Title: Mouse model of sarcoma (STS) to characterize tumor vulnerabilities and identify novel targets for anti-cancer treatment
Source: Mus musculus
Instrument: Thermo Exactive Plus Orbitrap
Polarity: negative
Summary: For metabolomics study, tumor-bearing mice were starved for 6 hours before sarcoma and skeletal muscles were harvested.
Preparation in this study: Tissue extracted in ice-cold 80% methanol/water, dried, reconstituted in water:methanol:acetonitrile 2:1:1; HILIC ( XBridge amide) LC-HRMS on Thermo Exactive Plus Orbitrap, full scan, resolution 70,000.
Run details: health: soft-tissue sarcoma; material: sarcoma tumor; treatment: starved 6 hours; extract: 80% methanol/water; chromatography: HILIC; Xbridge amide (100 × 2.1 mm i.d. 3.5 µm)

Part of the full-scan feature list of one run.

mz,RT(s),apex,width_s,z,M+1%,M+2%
337.063,268,6.4e4,13,1,9,-
239.040,268,6.1e4,18,1,7,-
174.041,268,5.9e4,48,-,-,-
766.382,268,5.5e4,123,-,-,-
281.055,268,4.4e4,16,-,-,-
739.352,268,3.7e4,106,-,-,-
84.009,268,2.2e4,19,-,-,-
203.989,268,2.1e4,179,-,-,-
193.013,268,1.7e4,12,-,-,-
315.081,268,1.5e4,11,-,-,-
113.036,268,1.2e4,26,-,-,-
188.056,268,1.1e4,34,-,-,-
157.031,270,5.9e4,13,-,-,-
71.025,270,1.6e4,15,-,-,-
179.018,270,1.5e4,19,-,-,-
115.028,270,1.2e4,16,-,-,-
720.358,270,9.6e3,48,-,-,-
283.052,271,1.3e4,18,-,-,-
214.995,271,1.1e4,19,-,-,-
139.985,272,2.3e5,15,-,-,-
109.052,272,1.6e4,150,-,-,-
790.536,272,1.4e4,15,-,-,-
167.046,272,8.8e3,21,-,-,-
163.061,274,2.9e4,29,-,-,-
247.048,274,8.4e3,34,-,-,-
157.044,275,2.5e4,14,-,-,-
93.400,275,1.3e4,12,-,-,-
209.067,277,7.9e3,27,-,-,-
296.100,278,2.2e4,26,-,-,-
115.076,279,1.4e5,21,1,7,-
890.596,279,9.1e4,44,1,58,-
158.119,279,5.8e4,21,1,9,-
257.078,279,4.1e4,21,1,13,-
240.099,279,1.5e4,25,-,-,-
710.318,285,1.6e5,97,1,33,-
157.123,285,1.3e5,25,-,-,-
788.527,285,8.6e4,36,1,47,-
155.002,285,8.3e4,14,-,-,-
76.970,285,7.3e4,46,-,-,-
767.385,285,2.1e4,126,-,-,-
163.113,285,1.8e4,189,-,-,-
764.550,285,1.6e4,29,1,49,-
795.416,285,1.5e4,119,-,-,-
843.561,285,1.4e4,27,-,-,-
126.031,285,1.2e4,205,-,-,-
110.036,288,2.2e4,23,-,-,-
135.066,289,2.1e4,32,-,-,-
849.590,289,2.0e4,44,-,-,-
201.125,289,1.8e4,46,-,-,-
359.146,289,1.4e4,30,-,-,-
850.476,289,1.4e4,112,-,-,-
299.125,289,8.1e3,26,-,-,-
98.036,291,1.4e4,20,-,-,-
90.734,291,1.4e4,13,-,-,-
117.046,296,5.8e4,6,-,-,-
210.104,296,4.8e4,6,-,-,-
90.845,296,9.8e3,11,-,-,-
340.250,296,7.9e3,16,-,-,-
156.103,299,1.0e4,24,-,-,-
866.594,301,2.4e5,85,1,52,-
790.565,301,2.0e5,50,1,52,13
93.400,301,3.8e4,13,-,-,-
848.587,301,3.4e4,45,-,-,-
738.511,301,2.7e4,45,1,51,-
286.105,301,1.9e4,25,-,-,-
93.512,301,1.5e4,11,-,-,-
746.516,302,1.9e5,41,1,49,-
226.083,302,1.2e5,24,1,11,-
712.322,302,1.3e4,83,1,23,-
238.087,308,1.3e4,26,-,-,-
129.019,309,1.0e5,8,-,-,-
155.002,309,7.6e4,17,-,-,-
114.936,309,5.7e4,8,-,-,-
181.072,309,3.2e4,28,-,-,-
90.733,313,4.7e4,7,-,-,-
121.051,313,4.2e4,28,-,-,-
160.062,313,2.2e4,14,-,-,-
254.096,313,2.0e4,29,-,-,-
168.041,313,1.1e4,21,-,-,-
157.123,315,1.4e5,20,-,-,-
193.072,316,9.7e4,31,-,-,-
772.533,316,5.1e4,39,1,52,-
253.093,317,1.8e5,31,-,-,-
270.081,317,8.4e3,22,-,-,-
764.525,320,2.6e4,59,1,56,-
267.050,320,1.1e4,23,-,-,-
267.062,322,5.4e4,23,-,-,-
267.088,322,4.3e4,17,1,9,-
536.157,322,1.1e4,15,-,-,-
194.075,322,8.3e3,28,-,-,-
136.028,322,7.8e3,23,-,-,-
92.025,323,1.4e4,19,-,-,-
129.019,324,8.8e4,17,-,-,-
165.077,324,3.4e4,28,-,-,-
303.050,324,2.9e4,23,-,-,-
714.511,324,2.2e4,42,-,-,-
289.055,324,1.5e4,25,-,-,-
793.540,324,9.7e3,54,-,-,-
349.077,326,6.4e4,23,1,14,-
268.071,326,6.4e4,25,-,-,-
